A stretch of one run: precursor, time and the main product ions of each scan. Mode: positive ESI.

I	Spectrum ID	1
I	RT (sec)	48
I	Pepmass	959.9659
mz	abundance
299.9350	184
323.9464	159
347.9983	199
455.9629	140
468.8747	151
542.9767	136
577.9466	173
601.9708	147
677.9699	155
735.0333	265
859.6562	136
941.0191	254
958.0070	568
959.9753	999
$$$$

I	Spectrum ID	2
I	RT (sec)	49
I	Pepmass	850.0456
mz	abundance
227.9326	62
236.9980	46
260.9698	39
297.9310	38
339.9418	51
359.9492	45
472.9464	37
543.9623	42
563.9733	69
655.9761	89
675.9864	106
807.9990	999
808.9998	262
850.0505	388
$$$$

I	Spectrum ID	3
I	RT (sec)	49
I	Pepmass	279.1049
mz	abundance
129.0879	126
149.0198	165
149.0358	154
149.0899	112
157.0494	148
169.0911	108
173.0396	999
174.0482	121
179.1337	135
205.0890	168
207.0627	135
245.1300	123
261.2410	298
263.1455	152
$$$$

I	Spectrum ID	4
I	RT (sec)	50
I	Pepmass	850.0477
mz	abundance
228.9174	53
246.9143	51
431.9458	40
436.9384	45
451.9534	42
500.9985	43
523.9548	49
583.9667	50
655.9963	54
675.9780	93
765.9422	40
808.0078	999
809.0080	284
850.0491	365
$$$$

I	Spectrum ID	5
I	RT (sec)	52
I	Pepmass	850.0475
mz	abundance
175.9873	28
227.9295	48
228.9274	44
359.9436	31
471.9608	40
543.9946	30
563.9698	32
583.9726	29
655.9758	56
675.9770	138
808.0018	999
809.0020	201
810.0214	41
850.0433	353
$$$$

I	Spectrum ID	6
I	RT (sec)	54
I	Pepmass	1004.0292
mz	abundance
84.0787	133
223.9028	91
360.9913	75
505.8313	73
659.9973	55
782.8875	43
873.8994	47
922.0136	47
924.9978	43
943.9901	999
944.9921	180
945.0817	54
950.0525	73
$$$$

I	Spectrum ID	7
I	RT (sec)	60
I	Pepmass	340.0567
mz	abundance
213.1231	199
217.0295	43
231.0246	203
311.0644	215
311.1815	226
329.1990	219
338.1189	320
338.1888	254
340.0552	999
$$$$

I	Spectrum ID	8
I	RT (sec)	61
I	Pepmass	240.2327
mz	abundance
107.0794	121
109.0956	130
163.0670	161
163.1096	116
212.9966	94
223.1196	123
223.2091	110
240.2342	999
$$$$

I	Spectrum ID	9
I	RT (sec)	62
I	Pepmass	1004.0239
mz	abundance
82.9436	96
83.0187	70
84.0824	87
348.0103	49
360.8699	60
678.0082	49
709.3220	61
789.9854	58
893.2324	44
922.0072	57
922.9911	60
944.0020	999
944.9202	80
944.9861	399
$$$$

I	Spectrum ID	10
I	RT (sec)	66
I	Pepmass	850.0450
mz	abundance
238.9606	52
391.9420	50
431.9541	52
451.9740	53
523.9405	52
543.9645	52
563.9679	74
583.9835	65
635.9739	51
675.9912	129
775.7411	39
808.0088	999
809.0020	148
850.0513	250
$$$$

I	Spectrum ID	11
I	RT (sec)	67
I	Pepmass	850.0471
mz	abundance
227.9348	54
297.9304	38
319.9426	41
359.9500	38
411.9547	48
432.9405	38
563.9789	73
655.9791	62
675.9834	101
694.0082	55
808.0065	999
809.0121	198
810.0120	54
850.0542	328
$$$$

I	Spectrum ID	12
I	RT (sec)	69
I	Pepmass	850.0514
mz	abundance
161.0317	44
228.9084	48
320.9098	58
326.9333	41
357.9469	39
431.9446	38
451.9604	40
543.9507	94
563.9683	63
564.9636	39
655.9939	37
675.9778	138
808.0026	999
808.9993	160
$$$$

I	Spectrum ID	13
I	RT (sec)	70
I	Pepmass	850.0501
mz	abundance
175.9886	38
195.9982	49
227.9270	57
299.9381	49
431.9473	43
434.9755	46
543.9579	56
557.9028	37
563.9760	44
655.9711	79
675.9854	174
808.0032	999
809.0104	282
850.0523	403
$$$$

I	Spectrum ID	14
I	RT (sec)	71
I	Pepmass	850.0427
mz	abundance
227.9206	42
228.9206	60
299.9312	55
321.9380	42
339.9416	47
411.9459	45
543.9572	123
563.9603	116
655.9741	46
675.9803	204
676.9843	47
808.0022	999
809.0123	210
850.0546	339
$$$$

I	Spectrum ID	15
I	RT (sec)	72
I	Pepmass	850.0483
mz	abundance
228.9173	65
243.9315	39
297.9304	64
299.9310	76
541.9827	37
543.9473	81
563.9749	123
675.9863	79
676.9877	60
695.9810	49
808.0032	999
808.9954	249
810.0081	63
850.0410	318
$$$$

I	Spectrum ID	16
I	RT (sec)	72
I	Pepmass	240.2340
mz	abundance
83.0854	147
99.0454	114
133.0859	67
187.1825	33
195.1272	96
205.1954	104
222.1554	88
223.1308	193
223.2160	242
240.2336	999
$$$$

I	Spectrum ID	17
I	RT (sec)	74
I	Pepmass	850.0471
mz	abundance
164.9337	41
194.0052	42
227.9258	48
319.9468	59
328.9716	52
431.9530	59
655.9683	55
655.9973	44
675.9865	220
696.9992	36
765.9714	48
808.0043	999
808.9963	171
850.0561	291
$$$$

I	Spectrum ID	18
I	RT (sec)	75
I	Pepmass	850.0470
mz	abundance
236.9572	45
245.9430	54
248.9242	50
252.0109	45
299.9410	58
319.9280	59
411.9482	72
451.9592	53
523.9587	61
583.9663	48
675.9858	149
808.0062	999
808.9935	119
850.0543	281
$$$$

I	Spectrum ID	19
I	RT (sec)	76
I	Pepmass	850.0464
mz	abundance
229.9349	71
236.9634	61
245.9428	52
317.9424	54
319.9309	54
349.9966	52
411.9492	63
431.9412	110
543.9722	86
636.9720	76
675.9785	234
808.0002	999
809.0089	204
850.0469	271
$$$$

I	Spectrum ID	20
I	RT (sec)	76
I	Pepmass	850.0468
mz	abundance
246.9249	27
249.9095	29
295.9496	28
317.9398	49
319.9409	52
339.9389	41
523.9474	59
563.9894	37
583.9894	40
675.9971	107
808.0079	999
809.0060	245
809.9958	37
850.0493	356
$$$$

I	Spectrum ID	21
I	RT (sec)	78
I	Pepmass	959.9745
mz	abundance
109.0767	251
247.9194	287
287.0949	211
323.9434	189
429.9513	258
480.4727	189
490.9404	233
494.9944	171
634.8749	203
636.9109	185
825.9634	142
902.0410	171
957.9100	233
957.9871	999
$$$$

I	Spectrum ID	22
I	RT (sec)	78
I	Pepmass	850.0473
mz	abundance
236.9655	55
247.9343	47
248.9143	52
319.9293	41
339.9441	51
462.0004	49
523.9592	67
543.9510	65
563.9722	90
655.9526	57
675.9760	152
808.0000	999
809.0022	144
850.0459	280
$$$$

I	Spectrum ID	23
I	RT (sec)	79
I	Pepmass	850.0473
mz	abundance
227.9259	29
247.9269	36
359.9427	74
451.9621	41
523.9705	31
563.9551	38
635.9724	39
655.9805	38
675.9892	105
695.9808	33
808.0028	999
809.0090	188
810.0123	37
850.0538	240
$$$$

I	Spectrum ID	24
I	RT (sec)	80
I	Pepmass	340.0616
mz	abundance
251.2390	40
269.1460	155
311.1964	204
322.8769	37
338.1120	273
340.0577	999
$$$$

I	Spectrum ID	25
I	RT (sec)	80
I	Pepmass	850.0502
mz	abundance
227.9268	81
228.9082	58
234.9657	67
299.9318	108
319.9313	75
359.9394	66
500.9991	65
543.9624	146
563.9531	79
655.9609	78
675.9824	118
808.0013	999
808.9919	211
850.0490	260
$$$$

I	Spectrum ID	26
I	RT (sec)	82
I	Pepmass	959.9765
mz	abundance
106.0903	692
364.9408	386
379.0184	455
455.9472	593
469.9276	346
489.9225	297
573.8980	356
714.9603	425
792.8923	356
825.9442	277
903.0339	326
903.9194	138
957.9811	999
$$$$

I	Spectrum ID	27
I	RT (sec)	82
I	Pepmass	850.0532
mz	abundance
245.9275	48
339.9560	37
391.9283	33
431.9486	37
442.0025	46
451.9428	43
548.9597	33
563.9755	46
655.9711	73
675.9829	177
676.9731	52
695.9937	89
808.0028	999
808.9889	88
$$$$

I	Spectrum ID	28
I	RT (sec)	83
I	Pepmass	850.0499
mz	abundance
221.9510	55
245.9376	72
317.9368	46
320.9120	55
342.9333	48
411.9268	47
563.9460	45
655.9647	61
675.9806	145
676.9863	84
807.9990	999
809.0004	168
809.9995	142
850.0411	348
$$$$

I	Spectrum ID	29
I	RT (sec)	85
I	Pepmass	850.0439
mz	abundance
221.1101	45
236.9638	34
245.9467	48
318.9527	37
369.9559	38
431.9486	44
451.9656	52
523.9650	40
544.9770	34
675.9709	159
695.9907	31
808.0012	999
809.0047	86
850.0430	312
$$$$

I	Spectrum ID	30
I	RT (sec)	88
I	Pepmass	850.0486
mz	abundance
175.9912	89
246.9249	57
320.9178	47
370.9839	50
429.9597	53
431.9621	68
523.9555	94
564.9737	54
583.9803	91
655.9794	47
675.9847	132
807.9975	999
809.0153	121
850.0500	360
$$$$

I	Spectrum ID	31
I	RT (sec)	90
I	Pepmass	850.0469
mz	abundance
232.9193	94
246.9187	49
319.9315	46
370.9686	48
439.9962	53
451.9505	63
543.9595	58
563.9599	81
581.9850	61
675.9805	76
791.0272	47
808.0015	999
809.0056	197
850.0473	565
$$$$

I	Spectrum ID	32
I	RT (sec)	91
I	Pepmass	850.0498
mz	abundance
218.0012	55
232.9443	41
268.0066	51
299.9363	42
359.9459	49
523.9653	52
543.9638	59
563.9520	101
655.9619	51
675.9905	97
808.0065	999
808.9913	184
810.0235	50
850.0399	255
$$$$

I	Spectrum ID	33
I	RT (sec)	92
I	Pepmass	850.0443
mz	abundance
228.9090	45
259.9471	42
319.9286	37
337.9521	37
346.9656	36
368.0000	37
411.9333	49
543.9742	39
563.9699	53
583.9699	53
675.9847	177
808.0051	999
809.0114	134
850.0421	371
$$$$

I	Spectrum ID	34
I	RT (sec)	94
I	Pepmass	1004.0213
mz	abundance
311.2019	125
321.9215	188
541.1593	58
628.8892	174
635.3386	63
768.8566	70
773.8364	118
789.9744	46
909.4443	165
922.0143	90
927.8777	76
943.9962	999
944.9910	204
946.9871	70
$$$$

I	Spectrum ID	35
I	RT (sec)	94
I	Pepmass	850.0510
mz	abundance
225.9281	82
236.9576	63
243.9353	65
341.9429	56
348.9758	76
543.9576	115
563.9598	138
583.9747	103
635.9653	70
655.9741	48
675.9794	276
808.0055	999
809.0057	145
850.0425	356
$$$$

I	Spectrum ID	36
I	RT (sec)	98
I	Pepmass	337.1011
mz	abundance
122.9978	999
151.0962	957
175.0369	675
180.1921	703
243.0285	830
253.9631	577
276.1891	787
284.1684	985
313.7331	155
314.3402	338
335.1278	787
335.1841	563
335.2213	872
$$$$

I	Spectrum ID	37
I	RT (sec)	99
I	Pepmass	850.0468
mz	abundance
328.9548	83
339.9274	58
359.9370	98
451.9594	88
460.9868	116
543.9581	150
563.9586	161
568.1999	59
655.9703	134
675.9626	122
807.9934	999
808.1049	68
808.9879	158
850.0453	513
$$$$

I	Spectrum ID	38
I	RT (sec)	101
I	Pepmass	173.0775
mz	abundance
98.1066	126
136.9310	107
146.0299	93
173.0813	999
$$$$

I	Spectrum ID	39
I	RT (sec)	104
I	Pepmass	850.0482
mz	abundance
227.9252	116
319.9323	77
370.9594	61
409.9469	81
452.9499	51
481.9068	56
563.9559	71
655.9650	148
675.9733	222
676.9796	76
807.9850	999
808.9929	299
809.0576	71
850.0396	520
$$$$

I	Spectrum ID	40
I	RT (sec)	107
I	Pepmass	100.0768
mz	abundance
98.9934	184
100.0361	213
100.0762	999
$$$$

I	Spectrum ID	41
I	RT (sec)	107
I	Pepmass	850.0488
mz	abundance
236.9616	65
299.9264	49
320.9203	52
324.9311	43
329.9734	43
451.9526	73
543.9662	54
563.9579	72
593.4766	40
655.9852	41
675.9731	215
808.0002	999
809.0080	219
850.0457	409
$$$$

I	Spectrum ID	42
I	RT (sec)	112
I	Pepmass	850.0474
mz	abundance
319.9337	92
431.9667	39
454.9467	39
583.9700	88
635.9617	49
655.9641	44
675.9710	151
676.9921	52
695.9955	46
807.9982	999
808.9829	138
809.0262	142
809.9907	45
850.0469	324
$$$$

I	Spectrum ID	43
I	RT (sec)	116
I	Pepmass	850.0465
mz	abundance
228.9087	38
245.9382	52
246.9212	50
299.9416	56
319.9317	50
441.0091	38
451.9609	42
563.9674	47
675.9817	109
676.9929	38
694.0037	38
808.0054	999
808.9875	139
850.0410	408
$$$$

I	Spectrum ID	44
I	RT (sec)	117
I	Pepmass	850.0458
mz	abundance
227.9260	83
348.9706	52
462.0059	59
471.9648	70
523.9415	65
543.9489	76
655.9446	50
675.9766	157
676.9980	88
677.9819	58
807.2484	55
807.9985	999
808.9923	272
850.0435	643
$$$$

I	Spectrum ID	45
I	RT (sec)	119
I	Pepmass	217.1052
mz	abundance
89.9377	124
139.1538	40
183.0991	188
217.1055	999
$$$$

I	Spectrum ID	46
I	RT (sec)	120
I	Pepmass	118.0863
mz	abundance
102.9539	116
118.0880	999
$$$$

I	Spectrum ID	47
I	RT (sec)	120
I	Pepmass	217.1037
mz	abundance
116.0002	238
125.0956	249
173.1154	293
217.1055	999
$$$$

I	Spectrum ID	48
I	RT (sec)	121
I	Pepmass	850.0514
mz	abundance
175.9885	59
237.9591	50
299.9226	86
319.9365	94
451.9512	71
502.9749	58
675.9798	103
676.9761	76
693.9853	52
807.9989	999
808.9948	173
809.0334	115
810.0231	52
850.0408	516
$$$$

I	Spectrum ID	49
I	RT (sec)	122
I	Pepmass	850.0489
mz	abundance
268.9295	50
284.9536	49
288.0026	50
298.9084	55
317.9404	76
391.9304	46
451.9427	73
543.9464	78
563.9645	65
564.9537	48
675.9797	159
807.9991	999
809.0131	154
850.0527	397
$$$$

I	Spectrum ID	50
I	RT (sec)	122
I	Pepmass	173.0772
mz	abundance
131.9281	97
150.0085	99
156.1010	52
173.0747	999
$$$$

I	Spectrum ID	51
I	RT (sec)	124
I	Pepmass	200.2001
mz	abundance
91.0413	412
146.9622	263
167.0370	216
183.1387	277
185.0422	216
200.2035	999
$$$$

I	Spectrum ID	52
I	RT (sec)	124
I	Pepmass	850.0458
mz	abundance
245.9421	79
299.9258	63
339.9431	69
368.9939	52
471.9579	62
563.9535	94
583.9856	77
595.3878	54
675.9752	226
693.9746	51
807.9986	999
809.0020	181
810.0117	108
850.0518	577
$$$$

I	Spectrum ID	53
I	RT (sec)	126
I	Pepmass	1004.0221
mz	abundance
80.9445	67
88.1082	111
249.0772	100
263.2058	118
297.1717	75
345.9507	66
460.8207	79
505.3309	108
655.9510	64
731.1862	91
943.9982	999
944.9808	262
945.0359	182
946.0108	84
$$$$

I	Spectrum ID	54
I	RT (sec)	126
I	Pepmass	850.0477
mz	abundance
185.9475	62
248.9180	48
299.9173	40
368.9678	45
411.9597	40
431.9420	48
563.9659	102
612.8885	46
655.9823	43
675.9767	277
695.9913	66
807.9991	999
809.0189	128
850.0497	365
$$$$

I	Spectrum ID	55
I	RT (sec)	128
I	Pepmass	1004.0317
mz	abundance
84.0761	143
319.9215	116
355.8648	75
375.9947	77
483.3055	81
679.7041	66
772.0099	81
902.0161	99
905.8659	59
912.8814	48
943.0579	99
944.0015	999
944.9843	270
945.0513	121
$$$$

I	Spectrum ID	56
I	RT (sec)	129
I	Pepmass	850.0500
mz	abundance
227.9311	32
311.9256	31
317.9408	38
319.9442	56
332.9404	39
350.9681	32
451.9630	45
655.9773	32
675.9905	166
694.0110	31
808.0049	999
808.9963	137
810.0323	45
850.0500	388
$$$$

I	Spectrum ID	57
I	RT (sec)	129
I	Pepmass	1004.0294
mz	abundance
384.1960	68
453.9480	53
480.4884	74
595.9324	74
597.2233	78
647.9490	50
674.8999	86
748.1969	78
824.0309	101
922.0074	92
923.0082	56
943.7520	81
944.0045	999
945.0057	201
$$$$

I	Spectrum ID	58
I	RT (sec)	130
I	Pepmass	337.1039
mz	abundance
103.0768	182
164.9246	647
280.3000	273
311.1903	999
319.2803	477
321.2391	216
331.1822	545
331.2180	420
334.8376	375
$$$$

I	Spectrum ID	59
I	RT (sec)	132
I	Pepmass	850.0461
mz	abundance
328.9701	42
370.9686	42
439.9876	65
452.9365	104
543.9628	52
554.0133	51
563.9537	76
623.3408	43
627.9739	47
675.9853	171
676.9601	52
808.0038	999
809.0014	261
850.0442	431
$$$$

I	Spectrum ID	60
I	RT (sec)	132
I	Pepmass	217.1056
mz	abundance
172.6096	154
191.0287	45
217.1076	999
$$$$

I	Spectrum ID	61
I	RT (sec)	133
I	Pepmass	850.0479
mz	abundance
299.9293	48
319.9354	56
339.9414	45
411.9518	49
460.9973	63
543.9592	69
583.9753	38
655.9755	45
655.9962	54
675.9820	117
808.0040	999
808.9890	131
810.0222	37
850.0482	423
$$$$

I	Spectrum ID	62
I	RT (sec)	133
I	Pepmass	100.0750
mz	abundance
100.0391	170
100.0782	999
$$$$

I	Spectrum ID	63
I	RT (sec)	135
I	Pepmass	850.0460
mz	abundance
319.9346	41
329.0191	35
391.9430	42
429.1170	31
472.9461	31
524.9396	31
524.9813	30
543.9690	38
655.9986	46
675.9716	128
693.9937	37
808.0045	999
808.9982	140
850.0521	444
$$$$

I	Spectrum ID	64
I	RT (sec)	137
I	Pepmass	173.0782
mz	abundance
102.9683	205
173.0768	999
$$$$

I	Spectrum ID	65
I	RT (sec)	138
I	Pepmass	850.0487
mz	abundance
165.9463	38
173.9907	37
238.9512	36
319.9274	39
420.0008	46
431.9413	40
543.9616	47
563.9780	53
635.9713	45
675.9850	84
676.9769	54
807.9974	999
808.9957	177
850.0440	307
$$$$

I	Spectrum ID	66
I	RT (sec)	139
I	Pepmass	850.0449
mz	abundance
229.9284	37
256.9688	66
299.9402	35
543.9806	57
544.9723	80
563.9772	37
583.9697	62
655.9672	48
675.9869	123
677.0099	41
808.0028	999
809.0067	234
810.0162	60
850.0543	406
$$$$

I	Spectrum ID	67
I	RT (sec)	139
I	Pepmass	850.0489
mz	abundance
320.9095	55
329.9991	46
357.9442	43
411.9467	52
431.9496	66
433.9472	50
469.7849	58
523.9476	83
675.9806	275
807.9957	999
808.9900	109
809.0207	82
809.9740	41
850.0464	373
$$$$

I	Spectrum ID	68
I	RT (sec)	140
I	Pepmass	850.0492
mz	abundance
228.9091	33
254.9747	37
319.9336	71
322.2203	36
391.9312	46
440.9948	32
471.9455	51
482.8052	33
655.9729	42
675.9746	66
677.0189	34
807.9983	999
809.0023	153
850.0540	342
$$$$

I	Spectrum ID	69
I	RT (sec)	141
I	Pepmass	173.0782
mz	abundance
95.0858	75
103.0720	29
149.9356	52
150.0198	113
173.0798	999
$$$$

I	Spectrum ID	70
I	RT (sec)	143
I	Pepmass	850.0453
mz	abundance
228.9158	67
236.9627	58
245.9332	84
246.9173	63
299.9158	63
319.9320	61
451.9527	74
543.9734	64
563.9641	105
675.9883	155
676.9888	61
808.0050	999
809.0016	168
850.0458	335
$$$$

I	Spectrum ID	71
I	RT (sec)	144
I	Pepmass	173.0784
mz	abundance
97.0605	30
143.9943	53
149.9704	156
173.0800	999
$$$$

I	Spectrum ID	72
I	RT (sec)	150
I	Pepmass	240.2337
mz	abundance
83.0832	330
95.0887	711
97.0637	505
181.0477	659
188.0300	618
220.9796	319
223.1107	402
223.2055	999
225.8898	299
$$$$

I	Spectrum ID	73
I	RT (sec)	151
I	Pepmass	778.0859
mz	abundance
154.9939	172
226.9194	141
234.9608	202
269.9370	197
297.9300	172
363.0574	143
429.9503	271
497.0421	174
521.3843	174
693.9897	999
695.0197	149
736.0225	182
736.0558	228
778.0861	525
$$$$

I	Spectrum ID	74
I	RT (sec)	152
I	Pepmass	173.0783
mz	abundance
172.0592	139
172.1660	168
173.0335	218
173.0776	999
$$$$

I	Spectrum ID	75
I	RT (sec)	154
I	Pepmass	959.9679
mz	abundance
354.9276	126
372.9167	145
376.8260	197
427.9590	122
509.9301	119
653.1509	135
657.9560	122
677.9860	113
703.9823	148
719.4333	251
826.0037	184
941.4532	132
957.9854	799
959.9592	999
$$$$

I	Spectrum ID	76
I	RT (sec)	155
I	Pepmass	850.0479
mz	abundance
156.9958	57
236.9580	47
257.9471	51
347.9894	54
543.9811	51
563.9643	84
655.9690	77
675.9910	45
676.9892	42
695.9963	49
808.0018	999
808.9974	203
809.9561	47
850.0590	310
$$$$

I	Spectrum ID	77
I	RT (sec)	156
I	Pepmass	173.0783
mz	abundance
109.1023	60
139.1152	109
150.0157	118
155.1043	116
166.9513	88
167.9461	37
169.0017	112
173.0782	999
$$$$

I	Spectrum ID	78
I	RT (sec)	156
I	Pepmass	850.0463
mz	abundance
211.9481	41
228.9095	45
236.9561	52
359.9403	61
377.9887	41
391.9347	44
431.9456	76
515.9607	49
543.9716	72
675.9891	157
695.9788	58
808.0013	999
808.9966	265
850.0452	426
$$$$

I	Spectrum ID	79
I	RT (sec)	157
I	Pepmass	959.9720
mz	abundance
214.1285	182
341.9317	152
452.3043	279
545.9335	158
567.1195	94
581.9498	112
586.7079	112
608.8283	131
696.7771	155
825.9760	164
830.7587	103
941.0266	121
958.0037	495
959.9715	999
$$$$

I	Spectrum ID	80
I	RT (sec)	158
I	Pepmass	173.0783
mz	abundance
133.0081	20
149.0240	73
150.0146	72
156.0009	106
173.0788	999
$$$$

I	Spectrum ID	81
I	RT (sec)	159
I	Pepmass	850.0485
mz	abundance
248.9164	51
297.9336	70
319.9290	112
320.9330	41
409.9502	50
411.9324	58
451.9531	44
471.9653	92
475.9690	55
675.9811	137
808.0007	999
809.0063	153
809.9755	57
850.0535	379
$$$$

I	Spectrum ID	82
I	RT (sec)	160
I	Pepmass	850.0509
mz	abundance
249.9230	52
292.9337	41
299.9327	84
317.9430	47
319.9326	73
431.9560	65
471.9542	52
543.9671	90
563.9710	45
675.9779	112
676.9910	57
808.0018	999
809.0200	84
850.0494	397
$$$$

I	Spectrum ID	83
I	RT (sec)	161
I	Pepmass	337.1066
mz	abundance
182.9919	141
189.0466	158
210.8544	120
272.8851	74
279.1944	160
279.2684	165
291.1147	108
319.2814	72
320.2892	165
331.2139	93
332.2188	93
335.2585	127
337.1037	999
$$$$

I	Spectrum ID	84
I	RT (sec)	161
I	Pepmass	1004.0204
mz	abundance
83.0217	62
84.0822	84
86.0575	43
173.0779	51
250.9584	57
283.1911	49
347.0245	45
508.8540	40
774.3513	39
777.0462	54
943.9868	999
944.7450	40
944.9937	157
945.4481	40
$$$$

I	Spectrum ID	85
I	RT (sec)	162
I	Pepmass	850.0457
mz	abundance
175.9918	56
223.0958	35
299.9276	39
309.1750	37
319.9370	47
431.9468	84
471.9597	40
583.9769	80
655.9727	37
675.9850	141
695.9774	41
808.0013	999
809.0107	160
850.0482	425
$$$$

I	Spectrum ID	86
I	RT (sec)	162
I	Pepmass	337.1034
mz	abundance
217.0378	128
237.2130	113
262.0306	68
267.0981	116
277.0344	41
277.2065	113
289.0361	94
295.2060	145
321.1106	43
331.2145	92
337.1007	999
$$$$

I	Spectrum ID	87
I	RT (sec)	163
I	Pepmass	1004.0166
mz	abundance
173.0766	131
210.1138	77
319.0038	80
351.1053	72
645.9755	61
714.1551	58
853.9353	50
922.0137	147
922.9665	60
943.9961	999
945.0040	253
945.9568	36
946.0061	44
1004.0188	60
$$$$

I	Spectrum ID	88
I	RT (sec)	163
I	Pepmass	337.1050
mz	abundance
80.9500	121
109.0997	112
151.0995	197
204.9937	174
207.0819	110
233.0740	157
265.0329	95
265.0699	108
274.1831	112
279.2299	104
318.2984	123
319.2867	104
321.2192	99
337.1054	999
$$$$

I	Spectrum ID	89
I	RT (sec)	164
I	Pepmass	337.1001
mz	abundance
198.1279	143
201.0389	163
210.0832	228
251.1251	123
276.1895	188
277.2100	113
320.1611	85
320.2859	188
337.1033	999
$$$$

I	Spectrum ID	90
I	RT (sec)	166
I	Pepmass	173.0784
mz	abundance
132.0087	144
135.0736	153
173.0779	999
$$$$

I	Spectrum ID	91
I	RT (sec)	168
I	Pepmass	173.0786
mz	abundance
141.9576	108
162.0073	123
173.0797	999
$$$$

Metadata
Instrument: maXis
Sample: run type: blank
Project: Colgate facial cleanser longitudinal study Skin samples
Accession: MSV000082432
